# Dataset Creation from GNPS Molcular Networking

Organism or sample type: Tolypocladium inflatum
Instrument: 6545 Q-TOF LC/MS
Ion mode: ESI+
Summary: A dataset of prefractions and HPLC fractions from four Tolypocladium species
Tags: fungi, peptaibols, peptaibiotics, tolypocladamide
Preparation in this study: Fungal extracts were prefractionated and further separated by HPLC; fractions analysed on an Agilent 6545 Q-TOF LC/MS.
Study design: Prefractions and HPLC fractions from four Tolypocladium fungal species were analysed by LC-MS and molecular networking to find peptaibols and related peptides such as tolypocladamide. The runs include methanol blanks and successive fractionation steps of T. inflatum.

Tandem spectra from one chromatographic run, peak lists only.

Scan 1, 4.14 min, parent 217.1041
mass/charge    intensity
-----------------------------
113.9089       269
127.8641       910
128.8720       181
129.8720       278
132.9715       585
142.9103       638
143.9316       552
154.0259       999
171.1127       127
183.9406       239
201.1016       457

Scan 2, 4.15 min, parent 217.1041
mass/charge    intensity
-----------------------------
55.9340        999
56.0096        87
60.9865        401
72.9380        969
115.0540       174
122.9586       30
128.0611       271
180.9213       339

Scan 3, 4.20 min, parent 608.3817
mass/charge    intensity
-----------------------------
87.0434        94
132.9635       329
133.0878       999
221.1374       239
360.8532       185
430.2692       276
540.7637       367
544.6500       85
564.7088       201
592.8377       50
608.3877       110

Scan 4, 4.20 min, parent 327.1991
mass/charge    intensity
-----------------------------
81.0691        420
89.0597        999
104.0787       787
122.0805       322
158.0312       54
177.1127       311
197.9454       370
214.9173       383
222.1915       124
243.1723       444
282.8823       160
298.8541       64

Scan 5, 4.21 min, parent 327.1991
mass/charge    intensity
-----------------------------
79.0532        378
82.0638        999
84.9587        326
141.0708       969
167.0824       600
167.1134       22
190.8477       196
248.8238       184
252.8358       124
256.1098       671
300.1664       340

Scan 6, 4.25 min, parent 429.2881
mass/charge    intensity
-----------------------------
89.0592        785
117.0914       350
133.0843       382
134.0876       293
214.9186       369
220.9336       335
232.1693       195
239.0922       154
299.0392       117
309.1475       259
353.8135       194
357.7592       110
362.7799       293
363.0722       116
371.2508       320
385.0662       421
415.2438       133
429.2914       999

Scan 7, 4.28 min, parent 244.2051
mass/charge    intensity
-----------------------------
57.0707        49
67.0557        32
84.9591        87
93.0713        140
106.0860       148
122.9611       62
128.8736       120
128.8961       9
140.9130       74
156.8760       26
158.9038       56
170.8666       42
171.8730       18
172.1101       92
172.8613       66
182.9386       54
230.0900       102
244.2079       999

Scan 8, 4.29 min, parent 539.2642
mass/charge    intensity
-----------------------------
89.0597        999
309.1147       771
406.9719       203
407.0909       393
481.2614       142
523.2679       171
539.2688       265

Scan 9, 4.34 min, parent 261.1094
mass/charge    intensity
-----------------------------
80.9417        654
147.1143       999
157.0860       578
161.0774       261
184.9117       446
198.1273       538
203.0923       99

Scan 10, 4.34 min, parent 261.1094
mass/charge    intensity
-----------------------------
100.9249       332
109.0620       97
118.0851       515
135.0913       115
136.0843       207
145.0920       120
147.0808       222
155.1983       44
158.0947       422
171.1041       447
198.1293       187
234.1219       347
242.1350       999

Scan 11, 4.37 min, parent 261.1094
mass/charge    intensity
-----------------------------
79.0542        788
84.0833        368
100.9270       110
120.0006       113
171.1035       149
199.8665       186
206.8898       366
218.8733       64
257.1596       999
257.1927       108

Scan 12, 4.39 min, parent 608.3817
mass/charge    intensity
-----------------------------
73.0661        253
133.0838       999
177.1116       788
211.1437       291
309.1942       703
432.1297       198
468.1705       223
517.0143       132
519.0353       108
547.3454       75
550.0641       317
608.3832       218

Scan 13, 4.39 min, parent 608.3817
mass/charge    intensity
-----------------------------
64.9794        387
133.0840       542
135.0907       486
295.9819       630
299.2668       82
375.1748       354
375.2007       60
405.1574       467
415.8308       433
531.2336       999

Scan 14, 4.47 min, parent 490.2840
mass/charge    intensity
-----------------------------
103.0373       999
133.0874       347
163.0975       393
220.9354       185
305.1690       646
318.1543       427
318.8845       825
337.1858       71
435.2635       187
444.9571       685
472.7358       579
475.2607       35

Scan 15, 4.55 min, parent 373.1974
mass/charge    intensity
-----------------------------
136.0225       158
158.9606       286
158.9728       65
175.0731       237
220.9355       157
229.1582       999
267.1689       410
269.0418       256
287.1358       404
298.1905       787
298.2299       27
303.1394       345
314.0384       229
314.8671       44
328.1345       143
333.0224       268
333.1690       338
373.1975       483

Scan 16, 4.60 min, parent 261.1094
mass/charge    intensity
-----------------------------
56.9649        818
144.9424       75
157.1023       386
159.1165       923
188.9072       651
203.1028       461
214.2053       839
219.1873       435
244.0245       999

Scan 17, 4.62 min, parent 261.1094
mass/charge    intensity
-----------------------------
83.0476        757
84.9583        453
130.8663       280
137.0945       116
161.9415       898
190.8779       999
205.0748       294
214.2142       392
215.2222       66
247.1521       267
257.1528       935

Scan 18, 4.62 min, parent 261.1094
mass/charge    intensity
-----------------------------
71.9404        99
77.0388        233
79.0532        978
116.9294       382
128.8912       403
157.0881       235
158.0979       820
159.0983       332
163.0876       999
163.1384       37
185.1331       960
241.1271       763

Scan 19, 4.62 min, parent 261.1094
mass/charge    intensity
-----------------------------
51.0220        42
53.9379        166
91.0540        999
143.0732       540
157.0845       628
167.0683       514
172.8805       620

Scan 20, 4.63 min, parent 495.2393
mass/charge    intensity
-----------------------------
89.0632        166
154.0496       133
455.8230       569
457.0994       240
460.7379       158
479.1687       233
495.2404       999

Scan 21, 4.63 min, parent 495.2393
mass/charge    intensity
-----------------------------
90.9741        295
109.1003       999
198.1246       424
266.1035       652
317.1515       500
364.0234       146
375.1962       269
377.1682       54
405.0802       247

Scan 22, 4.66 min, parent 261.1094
mass/charge    intensity
-----------------------------
58.0648        529
69.0706        981
116.9294       235
118.0849       257
121.1004       999
163.0723       360
172.8556       576
174.0983       445
175.8585       345
175.8742       70
176.1130       617
188.8647       289
214.2159       666
216.9230       505
219.8718       194

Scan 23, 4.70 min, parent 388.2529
mass/charge    intensity
-----------------------------
57.0709        614
89.0619        999
108.9573       198
131.0077       199
158.0966       44
227.8764       126
267.0824       150
298.8170       164
331.1661       63

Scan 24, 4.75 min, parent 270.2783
mass/charge    intensity
-----------------------------
58.0651        667
85.1000        334
196.8710       73
212.2363       152
213.2421       167
225.1650       337
226.1669       50
227.1400       117
230.0380       175
255.1235       49
270.2770       999

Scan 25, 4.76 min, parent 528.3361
mass/charge    intensity
-----------------------------
277.1776       269
303.1518       176
346.9130       294
408.7546       72
423.1212       696
458.8156       128
469.0925       138
479.2499       46
528.3399       999

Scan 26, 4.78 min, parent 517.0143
mass/charge    intensity
-----------------------------
87.0429        287
89.0601        419
133.0874       999
177.1105       104
188.1407       355
221.1382       64
287.2179       164
317.0604       111
390.9657       31
423.1972       282
451.4417       49
454.7128       116
503.3059       601
517.0168       738

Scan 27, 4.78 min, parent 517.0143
mass/charge    intensity
-----------------------------
69.0708        444
73.0730        52
87.0444        71
89.0610        999
126.0365       320
128.0557       887
129.0574       494
174.9518       398
245.1156       243
278.1161       136
287.1656       224
357.0307       228
462.2486       194

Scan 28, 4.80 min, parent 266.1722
mass/charge    intensity
-----------------------------
85.9712        939
120.9543       195
154.0775       373
160.9150       999
167.0827       399
173.8836       235
176.8892       593
193.0997       451
199.9313       388
204.9090       264

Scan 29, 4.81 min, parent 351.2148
mass/charge    intensity
-----------------------------
105.0708       35
137.0948       456
163.0776       146
167.0318       650
179.1093       120
180.0788       538
205.1240       560
239.8780       218
243.1779       55
271.1693       41
275.2028       42
277.0274       84
287.2068       213
292.8997       100
320.1555       90
323.1570       57
333.2038       999
334.2150       500

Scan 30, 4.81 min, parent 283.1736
mass/charge    intensity
-----------------------------
110.0593       372
135.1179       273
148.9702       549
155.0837       164
156.0878       612
161.0958       449
180.0737       702
223.1111       474
223.9112       938
226.1357       142
243.1158       999
243.1721       27

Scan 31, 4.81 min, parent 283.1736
mass/charge    intensity
-----------------------------
51.9435        23
55.9351        999
56.9637        441
70.0661        885
83.0855        242
87.0457        707
93.0346        225
114.9173       687
131.0500       189
176.9077       666
183.1172       579

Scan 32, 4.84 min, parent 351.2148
mass/charge    intensity
-----------------------------
58.0748        463
171.0622       607
173.0791       232
198.1226       688
198.9634       530
287.2022       633
288.2035       845
289.2086       411
291.2004       78
305.2116       179
333.2062       733
333.2506       999
337.1237       498
337.1967       242

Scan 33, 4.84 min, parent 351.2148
mass/charge    intensity
-----------------------------
93.0709        917
105.0711       694
134.1040       369
147.0795       279
149.0970       256
159.1165       295
168.9876       999
169.0635       554
172.8615       687
173.0948       368
184.1146       636
212.8794       396
217.8616       523
219.1161       459
267.1396       490
276.1079       502
288.8548       840
306.7975       246

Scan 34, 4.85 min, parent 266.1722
mass/charge    intensity
-----------------------------
84.0828        999
149.0979       262
156.0879       761
172.9912       762
181.1047       311
188.0880       709
197.2470       393
207.9970       314
222.0886       414
224.9249       840
225.1302       451
231.1011       196
233.8609       261
266.1749       416

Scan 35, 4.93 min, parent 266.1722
mass/charge    intensity
-----------------------------
105.0710       178
155.0859       726
162.9811       755
177.0765       102
184.1213       999
204.8452       342
209.1203       334
210.1273       261
250.0972       53
251.1503       189
266.1750       356

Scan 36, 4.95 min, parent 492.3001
mass/charge    intensity
-----------------------------
59.0500        139
85.0100        100
378.1755       34
379.7788       56
380.1044       83
381.1743       19
389.0888       30
416.8115       35
421.2074       87
450.9964       34
452.1429       16
464.3054       119
473.0968       6
492.3015       999

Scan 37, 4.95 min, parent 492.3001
mass/charge    intensity
-----------------------------
90.9773        64
158.0952       118
202.0622       78
322.0624       50
371.2485       78
386.0962       65
420.2028       112
421.2133       68
437.2345       115
449.2803       84
462.2575       287
464.3018       60
465.3102       64
474.2883       46
476.2669       128
477.2768       172
478.2812       118
492.3034       999

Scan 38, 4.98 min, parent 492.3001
mass/charge    intensity
-----------------------------
120.0010       28
369.1754       70
412.9140       23
413.1796       46
421.0564       21
429.1311       30
448.9976       5
449.0590       15
458.2977       34
492.3019       999

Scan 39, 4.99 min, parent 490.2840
mass/charge    intensity
-----------------------------
87.0440        461
103.0395       232
131.0712       243
133.0833       220
147.0625       999
188.1022       695
274.9371       346
332.0596       440
355.8103       55
355.8693       210
383.1397       44
396.7740       402
424.2570       49
431.2225       162
445.1276       129
473.2589       117
476.2656       275
490.2865       121

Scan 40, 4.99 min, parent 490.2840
mass/charge    intensity
-----------------------------
87.0450        999
103.0386       986
198.1211       418
203.1049       322
258.9067       758
331.2176       373
335.2073       178
372.2488       349
385.2382       117
394.2025       297
462.2564       294
463.2559       630
464.3133       343
465.3050       338
474.2951       184
476.2976       254
477.2772       304
478.2774       907

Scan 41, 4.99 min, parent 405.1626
mass/charge    intensity
-----------------------------
110.0694       137
123.9876       181
124.9843       307
173.0984       335
191.0901       470
191.9434       160
231.1377       160
238.1156       239
272.9417       303
287.1451       405
292.8083       103
308.8290       180
317.9261       267
349.1836       338
397.8263       106
405.1671       999

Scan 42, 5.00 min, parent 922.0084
mass/charge    intensity
-----------------------------
186.0874       73
258.9563       44
453.9415       82
547.0591       18
596.0933       28
657.9572       77
701.6589       36
743.3418       14
789.9862       44
869.8372       82
922.0089       999

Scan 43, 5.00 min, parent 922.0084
mass/charge    intensity
-----------------------------
129.9406       151
133.9521       231
148.9776       70
299.9234       294
300.9708       144
341.9334       105
453.9432       86
454.9496       99
545.9470       158
565.9626       70
566.9660       201
584.9520       133
657.9724       50
675.9775       125
677.9838       373
678.9706       70
789.9823       169
922.0078       999

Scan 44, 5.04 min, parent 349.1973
mass/charge    intensity
-----------------------------
71.0476        845
95.0861        556
107.0863       698
108.0883       892
109.0992       709
130.0280       999
144.0867       948
147.0811       308
163.0765       410
182.1065       300
185.1314       365
211.1080       324
213.1239       289
216.1465       567
224.1568       327
229.1251       455
230.8832       577
244.1195       350

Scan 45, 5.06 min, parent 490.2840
mass/charge    intensity
-----------------------------
80.0533        52
89.0581        247
103.0369       999
119.0612       481
131.0708       603
131.0938       68
133.0828       203
135.1172       406
220.9335       112
247.8489       615
300.9814       417
338.1339       729
376.0610       147
379.1007       307
393.1667       103
416.7906       614
417.2608       382
473.4079       97

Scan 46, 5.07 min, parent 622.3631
mass/charge    intensity
-----------------------------
89.0587        825
103.0395       999
104.0826       24
142.0607       81
367.1326       276
398.0863       512
456.3036       48

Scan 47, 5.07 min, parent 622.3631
mass/charge    intensity
-----------------------------
64.9774        934
142.9383       426
158.0054       999
158.0306       41

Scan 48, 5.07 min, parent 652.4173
mass/charge    intensity
-----------------------------
89.0581        635
133.0867       168
177.1165       249
265.1617       492
358.9699       536
441.2638       760
519.8406       143
537.3932       333
587.8101       999
587.8713       58
592.9460       161
613.8679       632
635.3802       100
636.3936       183

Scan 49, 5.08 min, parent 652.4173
mass/charge    intensity
-----------------------------
70.0651        285
84.0800        215
87.0428        66
89.0589        999
90.0663        188
145.0589       409
145.0961       52
285.8091       175
345.0746       290
443.1642       62
458.8171       156
497.7027       55

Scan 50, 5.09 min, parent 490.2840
mass/charge    intensity
-----------------------------
89.0611        406
133.0834       573
251.0261       242
323.1709       352
325.0358       790
408.1135       385
411.0556       999
411.1172       67
429.0048       53
453.0507       140
473.1005       169
476.2643       338

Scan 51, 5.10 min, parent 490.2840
mass/charge    intensity
-----------------------------
87.0445        999
89.0585        455
97.0749        29
103.0396       446
125.0966       498
133.0990       20
174.1300       113
241.1057       125
260.0650       300
267.1381       156
269.2159       128
462.1742       300
490.2829       44

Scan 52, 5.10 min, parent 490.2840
mass/charge    intensity
-----------------------------
56.0488        190
87.0452        885
190.0730       165
227.0146       319
241.8455       30
289.1673       999

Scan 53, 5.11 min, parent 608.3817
mass/charge    intensity
-----------------------------
58.0413        386
73.0267        97
87.0433        126
89.0588        999
117.0929       75
250.9971       77
251.0323       156
400.1662       82
519.1070       125
563.0490       215
569.2994       156
592.2698       47

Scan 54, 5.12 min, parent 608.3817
mass/charge    intensity
-----------------------------
89.0605        578
133.0680       170
133.0865       319
175.0971       182
178.1124       895
204.0859       486
247.1590       482
322.9535       369
346.7801       256
397.2377       273
416.2707       193
522.1230       473
524.9932       140
568.7455       128
591.3596       999
608.3815       601

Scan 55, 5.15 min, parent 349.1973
mass/charge    intensity
-----------------------------
89.0605        885
90.0631        288
159.1151       385
176.0696       772
185.1323       548
231.1416       343
237.1576       146
244.1794       33
253.0747       464
261.1900       485
265.1391       181
267.1102       439
271.1690       424
282.8614       214
285.1843       999
287.2072       251
333.1730       461
333.2063       436

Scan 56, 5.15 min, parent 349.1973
mass/charge    intensity
-----------------------------
95.0870        736
105.0709       999
111.0674       92
133.0074       54
145.0999       513
151.0885       255
154.9281       289
158.1093       232
171.0812       370
171.1185       327
185.1334       400
194.1102       244
198.1001       449
199.1088       238
208.8498       341
248.8105       488
276.1369       113
293.2145       44

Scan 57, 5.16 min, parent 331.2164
mass/charge    intensity
-----------------------------
119.0818       357
131.0869       162
134.0957       146
145.0614       166
149.0970       222
175.1118       128
187.1081       360
203.1075       525
214.8591       131
227.1344       208
243.1723       123
257.1878       228
259.2047       236
261.1478       171
267.1731       150
269.1919       235
285.1818       317
331.2180       999

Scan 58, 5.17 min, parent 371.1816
mass/charge    intensity
-----------------------------
100.9805       356
129.0067       220
134.0888       318
135.0117       286
189.1003       516
253.1235       342
278.8315       156
292.1626       387
294.8129       301
298.8359       406
327.1954       377
355.1485       71
355.1891       742
356.3676       120
357.1750       115
371.1810       999

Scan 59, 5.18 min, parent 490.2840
mass/charge    intensity
-----------------------------
60.0541        165
73.0300        186
89.0592        318
103.0406       528
103.0727       183
118.9987       759
133.0870       608
147.0682       358
148.0765       313
207.1190       250
341.1704       409
357.0500       496
360.9788       238
402.7952       999
402.8662       44
447.0716       95
473.2561       424
476.6812       35

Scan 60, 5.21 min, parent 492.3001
mass/charge    intensity
-----------------------------
109.0999       145
109.1203       12
135.0923       49
297.0707       98
357.2043       28
397.0492       34
408.8969       29
425.1466       39
446.8008       51
449.0334       63
453.7343       54
462.2545       21
475.2475       28
492.2990       999
